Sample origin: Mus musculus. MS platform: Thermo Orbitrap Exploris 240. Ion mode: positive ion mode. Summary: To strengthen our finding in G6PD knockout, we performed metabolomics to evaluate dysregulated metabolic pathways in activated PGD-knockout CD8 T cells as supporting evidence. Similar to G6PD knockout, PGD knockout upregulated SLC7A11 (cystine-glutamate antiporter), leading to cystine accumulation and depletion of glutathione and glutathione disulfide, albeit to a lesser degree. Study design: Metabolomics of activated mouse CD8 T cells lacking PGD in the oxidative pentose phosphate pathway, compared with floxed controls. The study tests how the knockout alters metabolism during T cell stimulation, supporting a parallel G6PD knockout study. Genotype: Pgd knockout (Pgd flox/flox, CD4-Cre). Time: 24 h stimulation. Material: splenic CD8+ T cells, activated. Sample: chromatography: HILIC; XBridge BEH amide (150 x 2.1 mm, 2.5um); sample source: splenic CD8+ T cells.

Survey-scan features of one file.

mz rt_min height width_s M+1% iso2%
200.031 13.71 3.2e4 7 - -
613.159 13.74 4.5e5 6 24 -
669.079 13.74 4.2e5 6 23 43
294.058 13.74 4.0e5 7 - -
580.992 13.74 3.2e5 7 16 47
299.014 13.74 2.7e5 9 - -
605.980 13.74 2.4e5 7 17 -
529.972 13.74 1.7e5 7 28 9
488.009 13.74 1.5e5 9 13 41
309.129 13.74 1.4e5 20 - -
529.985 13.74 1.2e5 7 19 -
678.969 13.74 1.2e5 7 - -
744.083 13.74 1.1e5 6 27 -
307.083 13.74 8.9e4 6 - -
627.949 13.74 8.6e4 7 30 -
767.056 13.74 7.4e4 6 - -
294.938 13.74 6.4e4 9 - -
546.999 13.74 5.1e4 7 - -
322.089 13.74 4.9e4 7 - -
674.073 13.74 4.8e4 7 - -
589.009 13.74 4.5e4 9 31 -
296.065 13.74 4.3e4 7 - -
161.044 13.74 4.2e4 6 - -
414.896 13.74 4.1e4 10 - -
725.925 13.74 4.0e4 7 - -
703.957 13.74 3.7e4 6 - -
222.001 13.74 3.7e4 12 - -
237.978 13.74 3.3e4 10 - -
553.061 13.74 3.1e4 7 - -
243.027 13.76 3.5e5 20 4 8
322.993 13.76 2.9e5 9 7 22
341.003 13.76 1.7e5 7 - -
261.036 13.76 1.5e5 7 - -
225.016 13.76 1.1e5 6 - -
339.108 13.76 9.6e4 7 - -
444.031 13.76 8.3e4 7 18 -
127.039 13.76 7.4e4 7 - -
278.063 13.76 7.3e4 6 - -
468.121 13.76 6.6e4 10 - -
195.128 13.76 4.2e4 124 - -
290.082 13.76 4.1e4 7 - -
343.010 13.76 3.7e4 6 - -
484.976 13.78 6.0e5 9 22 11
133.086 13.78 2.9e5 63 - -
234.087 13.78 2.6e5 7 10 -
360.150 13.78 1.3e5 9 12 -
248.035 13.78 7.9e4 10 - -
186.052 13.78 6.9e4 6 - -
272.071 13.78 6.0e4 9 - -
523.971 13.78 4.6e4 7 - -
582.953 13.78 3.5e4 6 - -
311.136 13.78 3.5e4 20 - -
291.130 13.81 7.7e4 7 - -
506.958 13.81 4.8e4 8 - -
506.945 13.81 4.2e4 6 - -
505.003 13.81 3.9e4 6 - -
483.992 13.83 3.8e5 9 15 7
229.118 13.86 2.6e5 8 - -
184.073 13.86 1.7e5 5 - -
290.123 13.86 1.0e5 50 - -
523.998 13.89 1.7e5 11 21 10
164.008 13.89 1.3e5 8 - -
283.045 13.89 3.6e4 6 - -
239.142 13.89 3.0e4 15 - -
217.105 13.91 2.7e5 30 - -
163.075 13.94 6.5e4 122 - -
134.117 13.96 3.2e5 77 7 -
171.149 13.96 2.9e5 9 10 -
147.022 13.96 6.4e4 40 - -
213.123 13.96 6.0e4 12 - -
425.044 13.96 4.2e4 9 - -
278.910 13.96 3.8e4 18 - -
327.008 13.96 3.1e4 132 - -
133.086 13.99 3.4e5 49 6 -
163.133 13.99 2.1e5 273 9 -
135.101 13.99 1.6e5 18 - -
277.032 13.99 1.4e5 13 - -
168.123 13.99 1.1e5 57 - -
173.078 13.99 1.0e5 49 - -
227.661 13.99 1.0e5 11 - -
337.142 13.99 8.7e4 46 - -
123.055 13.99 7.8e4 10 - -
130.159 13.99 4.8e4 110 - -
294.058 13.99 4.4e4 14 - -
420.332 13.99 4.4e4 21 - -
142.122 13.99 4.3e4 30 - -
166.086 13.99 4.3e4 52 - -
193.143 13.99 4.1e4 19 - -
125.071 13.99 4.0e4 7 - -
189.057 13.99 3.8e4 34 - -
128.107 13.99 3.4e4 45 - -
625.236 13.99 3.3e4 27 85 -
698.255 13.99 3.3e4 19 - -
180.086 13.99 3.3e4 36 - -
185.071 14.01 2.0e5 10 - -
342.017 14.01 1.4e5 13 - -
634.744 14.01 9.2e4 11 50 -
310.176 14.01 7.6e4 7 - -
164.143 14.01 5.9e4 77 - -
382.075 14.01 5.5e4 11 - -
202.180 14.01 5.4e4 23 - -
207.159 14.01 5.4e4 19 - -
239.129 14.01 5.1e4 53 - -
550.217 14.01 4.9e4 21 32 -
487.098 14.01 4.3e4 7 - -
169.122 14.01 4.2e4 18 - -
308.185 14.01 3.9e4 92 - -
142.035 14.01 3.7e4 16 - -
684.203 14.01 3.5e4 19 - -
421.983 14.01 3.3e4 11 - -
287.086 14.01 3.2e4 7 - -
367.139 14.03 5.8e5 8 12 -
366.053 14.03 2.2e5 10 - -
212.149 14.03 1.7e5 18 13 17
263.050 14.03 1.6e5 10 - -
340.028 14.03 1.5e5 13 - -
227.658 14.03 1.5e5 7 - -
304.097 14.03 1.4e5 8 - -
125.000 14.03 1.3e5 8 - -
304.032 14.03 1.3e5 11 - -
152.128 14.03 8.2e4 59 - -
242.126 14.03 6.6e4 8 - -
363.999 14.03 6.0e4 13 - -
326.014 14.03 5.9e4 11 - -
364.064 14.03 5.3e4 11 - -
427.106 14.03 4.4e4 7 - -
372.124 14.03 4.4e4 8 - -
212.128 14.03 4.1e4 24 - -
196.154 14.06 8.4e4 20 - -
279.159 14.06 6.5e4 46 22 -
150.127 14.06 5.5e4 88 - -
235.634 14.06 5.4e4 9 - -
132.964 14.06 5.4e4 49 - -
443.965 14.06 4.6e4 13 - -
406.111 14.06 4.5e4 10 - -
191.164 14.06 4.4e4 16 - -
283.122 14.06 4.2e4 90 - -
287.222 14.06 3.6e4 18 - -
380.228 14.06 3.2e4 20 - -
349.001 14.08 1.1e5 14 - -
273.130 14.08 8.7e4 15 - -
624.236 14.08 6.8e4 21 - -
237.196 14.08 6.7e4 21 - -
199.169 14.08 5.1e4 100 - -
210.899 14.08 5.1e4 16 - -
195.117 14.08 4.8e4 39 - -
212.897 14.08 4.5e4 18 - -
178.159 14.08 4.4e4 38 - -
128.070 14.08 3.8e4 66 - -
222.029 14.08 3.4e4 11 - -
235.913 14.10 4.8e5 60 - -
328.233 14.10 5.9e4 20 - -
151.012 14.10 4.5e4 18 - -
129.102 14.10 4.3e4 10 - -
311.163 14.10 3.8e4 18 - -
172.097 14.10 3.6e4 43 - -
188.007 14.10 3.3e4 32 - -
338.163 14.10 3.1e4 29 - -
169.086 14.10 3.1e4 71 - -
183.101 14.10 3.0e4 62 - -
315.152 14.13 5.0e5 9 10 -
237.911 14.13 9.6e4 46 - -
199.180 14.13 9.3e4 88 - -
226.122 14.13 9.3e4 58 - -
219.899 14.13 9.0e4 46 - -
382.200 14.13 8.3e4 18 16 -
149.013 14.13 7.8e4 32 - -
152.100 14.13 7.1e4 56 - -
266.105 14.13 4.5e4 18 - -
222.979 14.13 3.9e4 36 - -
186.160 14.13 3.7e4 20 - -
329.005 14.13 3.3e4 108 - -
233.915 14.15 5.4e5 62 - -
240.180 14.15 3.6e5 34 9 -
171.149 14.15 3.2e5 21 - -
284.207 14.15 2.0e5 32 - -
221.897 14.15 8.5e4 40 - -
240.990 14.15 6.4e4 31 - -
186.008 14.15 6.1e4 51 - -
304.124 14.15 5.8e4 20 - -
436.342 14.15 4.9e4 20 - -
324.845 14.15 3.6e4 46 - -
247.140 14.15 3.5e4 8 - -
288.253 14.18 8.3e4 54 - -
156.102 14.18 4.7e4 8 - -
409.200 14.18 4.5e4 23 - -
286.113 14.18 3.2e4 27 - -
146.980 14.21 5.5e5 41 - -
195.127 14.21 3.8e4 22 - -
340.931 14.21 3.3e4 37 - -
130.966 14.24 1.2e5 55 - -
200.998 14.30 1.5e5 51 - -
176.961 14.30 9.1e4 37 - -
254.938 14.30 3.3e4 36 - -
223.045 14.33 1.0e5 34 - -
142.948 14.33 8.1e4 36 - -
198.943 14.33 4.9e4 28 - -
177.123 14.33 3.9e4 20 - -
220.925 14.36 3.0e4 31 - -
164.128 14.39 1.7e5 44 5 -
295.150 14.42 3.2e5 11 10 21
195.118 14.42 4.6e4 15 - -
239.142 14.42 3.2e4 25 - -
171.149 14.45 2.8e5 50 - -
337.172 14.45 2.4e5 10 12 23
170.092 14.45 1.2e5 43 - -
157.083 14.45 1.1e5 41 - -
156.077 14.48 4.8e5 17 - -
158.922 14.48 7.7e4 12 - -
131.118 14.48 6.0e4 41 - -
522.202 14.51 6.0e4 10 - -
294.854 14.51 4.5e4 10 - -
304.161 14.51 4.4e4 10 - -
297.022 14.51 3.8e4 10 - -
176.875 14.55 4.7e5 6 - -
212.852 14.55 2.5e5 6 - -
160.901 14.55 2.4e5 8 - -
375.098 14.55 4.0e4 19 - -
252.873 14.55 4.0e4 10 - -
178.873 14.58 1.7e5 6 - -
310.829 14.58 6.5e4 36 - -
162.009 14.62 1.5e5 65 - -
348.784 14.62 4.6e4 34 - -
195.129 14.62 3.0e4 27 - -
136.940 14.65 5.7e5 6 - -
157.133 14.65 1.8e5 87 6 -
252.939 14.65 1.1e5 72 - -
174.896 14.68 6.3e5 13 - -
202.078 14.68 5.5e5 7 - -
173.057 14.68 2.2e5 35 - -
138.938 14.68 2.0e5 7 - -
250.941 14.71 1.2e5 72 - -
388.720 14.74 9.3e4 30 - -
176.892 14.74 5.5e4 24 - -
390.718 14.74 4.1e4 30 - -
202.155 14.76 2.3e5 29 6 -
176.869 14.79 5.6e4 8 - -
176.870 14.84 6.7e4 10 - -
550.676 14.86 5.3e4 28 - -
314.988 14.86 3.2e4 35 - -
776.613 14.89 5.5e4 19 - -
231.099 14.89 3.2e4 27 - -
122.096 14.91 2.2e5 60 - -
252.806 14.91 9.2e4 27 - -
453.209 14.91 6.3e4 37 - -
738.657 14.91 4.7e4 18 - -
612.677 14.91 4.1e4 19 - -
233.086 14.91 4.0e4 29 - -
318.784 14.91 3.9e4 22 - -
202.078 14.93 6.0e5 15 - -
276.832 14.93 3.9e5 20 - -
250.808 14.93 3.7e5 29 - -
414.744 14.93 2.6e5 24 4 -
399.144 14.93 1.6e5 13 22 7
306.774 14.93 1.2e5 31 - -
350.764 14.93 7.4e4 22 - -
222.029 14.93 4.9e4 29 - -
201.088 14.93 4.8e4 26 - -
308.772 14.93 4.7e4 30 - -
614.656 14.93 3.7e4 21 - -
650.633 14.93 3.1e4 24 - -
336.053 14.93 3.1e4 13 - -
376.788 14.96 3.5e5 19 4 34
476.744 14.96 2.6e5 19 5 43
576.700 14.96 1.6e5 19 7 50
638.701 14.96 1.6e5 19 8 51
838.613 14.96 6.0e4 16 - -
330.819 14.96 5.2e4 19 - -
372.752 14.96 4.6e4 26 - -
138.919 14.96 4.3e4 22 - -
412.764 14.96 4.2e4 19 - -
312.808 14.96 3.9e4 19 - -
144.982 14.98 5.4e5 15 - -
214.850 14.98 1.9e5 26 - -
676.657 14.98 1.4e5 19 8 63
332.894 14.98 1.2e5 17 - -
370.754 14.98 1.1e5 27 - -
514.700 14.98 9.5e4 24 - -
176.881 14.98 8.1e4 8 - -
429.240 14.98 6.8e4 31 25 -
450.720 14.98 4.9e4 21 - -
840.611 14.98 4.4e4 16 - -
876.569 14.98 4.0e4 18 - -
184.180 14.98 3.9e4 66 - -
712.633 14.98 3.9e4 21 - -
338.832 14.98 3.7e4 18 - -
235.920 14.98 3.4e4 17 - -
538.744 14.98 3.3e4 18 - -
334.892 14.98 3.2e4 17 - -
352.762 14.98 3.2e4 21 - -
188.175 14.98 3.1e4 44 - -
236.915 15.01 2.0e5 20 - -
416.742 15.01 1.1e5 24 - -
176.871 15.01 9.9e4 14 - -
278.829 15.01 9.8e4 19 - -
274.852 15.01 6.1e4 19 - -
516.698 15.01 4.8e4 24 - -
778.611 15.01 3.9e4 21 - -
278.108 15.02 4.2e5 32 - -
279.103 15.02 2.7e5 32 - -
409.183 15.02 1.9e5 36 17 -
176.880 15.02 1.1e5 22 - -
176.870 15.02 9.7e4 23 - -
233.084 15.02 4.2e4 32 - -
176.883 15.02 3.6e4 13 - -
272.017 15.04 3.9e4 35 - -
178.878 15.04 3.2e4 13 - -
127.123 15.06 7.0e4 30 - -
622.727 15.06 6.8e4 7 - -
460.770 15.06 6.8e4 10 - -
660.683 15.06 6.6e4 10 - -
560.726 15.06 5.5e4 10 - -
367.155 15.06 4.1e4 33 - -
760.639 15.06 3.3e4 13 - -
624.725 15.06 3.2e4 10 - -
398.770 15.08 1.6e5 7 - -
360.814 15.08 6.4e4 10 - -
498.726 15.08 5.1e4 8 - -
400.768 15.08 4.6e4 10 - -
662.681 15.08 3.6e4 10 - -
298.814 15.10 6.2e5 9 2 25
218.866 15.10 1.6e5 9 - -
354.780 15.10 9.6e4 9 - -
290.800 15.10 6.8e4 9 - -
314.845 15.10 4.7e4 9 - -
372.746 15.10 3.4e4 9 - -
644.708 15.10 3.1e4 7 - -
606.752 15.10 3.1e4 6 - -
258.878 15.10 3.0e4 11 - -
196.878 15.13 4.9e5 8 - -
234.834 15.13 1.6e5 7 - -
382.796 15.13 1.5e5 7 - -
420.751 15.13 6.3e4 6 - -
384.794 15.13 4.2e4 7 - -
198.876 15.13 4.1e4 10 - -
482.752 15.13 3.7e4 6 - -
136.944 15.13 3.3e4 14 - -
120.966 15.15 4.2e5 6 - -
338.806 15.15 1.3e5 6 - -
404.777 15.15 1.1e5 6 - -
274.826 15.15 7.9e4 7 - -
356.772 15.15 4.5e4 6 - -
466.778 15.15 3.7e4 6 - -
380.816 15.15 3.6e4 7 - -
406.775 15.15 3.1e4 6 - -
322.832 15.17 2.9e5 6 - -
218.860 15.17 2.0e5 7 - -
158.922 15.17 1.7e5 10 - -
366.821 15.17 1.2e5 7 - -
298.870 15.17 7.8e4 8 - -
340.798 15.17 5.2e4 7 - -
324.830 15.17 4.1e4 7 - -
444.770 15.17 3.4e4 6 - -
388.803 15.19 1.9e5 7 - -
258.852 15.19 1.2e5 8 - -
428.796 15.19 7.4e4 6 - -
364.842 15.19 7.3e4 8 - -
242.904 15.19 6.1e4 11 - -
160.898 15.19 4.1e4 8 - -
390.801 15.19 3.8e4 7 - -
510.741 15.19 3.1e4 6 - -
300.946 15.20 5.4e5 11 5 12
306.858 15.20 5.2e5 8 - -
258.936 15.20 3.5e5 10 - -
308.856 15.20 5.5e4 8 - -
494.768 15.20 5.2e4 7 - -
217.109 15.20 4.4e4 9 - -
364.816 15.20 3.5e4 7 - -
144.932 15.20 3.3e4 5 - -
298.844 15.20 3.1e4 8 - -
180.904 15.22 6.3e5 11 - -
372.830 15.22 3.6e5 8 - -
202.886 15.22 2.9e5 9 - -
282.897 15.22 2.6e5 9 - -
412.822 15.22 1.4e5 6 - -
224.912 15.22 1.2e5 8 - -
144.924 15.22 9.3e4 9 - -
478.794 15.22 8.9e4 7 - -
144.931 15.22 7.1e4 12 - -
374.828 15.22 4.8e4 6 - -
388.861 15.22 4.2e4 8 - -
324.824 15.22 4.1e4 8 - -
260.934 15.22 3.8e4 9 - -
217.099 15.22 3.1e4 9 - -
284.895 15.22 3.1e4 9 - -
328.866 15.22 3.1e4 8 - -
396.848 15.24 2.4e5 9 - -
350.848 15.24 2.2e5 9 - -
324.907 15.24 2.1e5 10 - -
242.878 15.24 2.0e5 10 - -
348.869 15.24 1.9e5 11 - -
382.949 15.24 1.5e5 11 - -
282.871 15.24 1.1e5 11 - -
364.900 15.24 9.2e4 9 - -
456.812 15.24 6.3e4 6 - -
348.843 15.24 4.9e4 7 - -
470.864 15.24 3.6e4 5 - -
558.831 15.24 3.1e4 6 - -
356.856 15.26 6.5e5 9 - -
430.872 15.26 1.0e5 13 - -
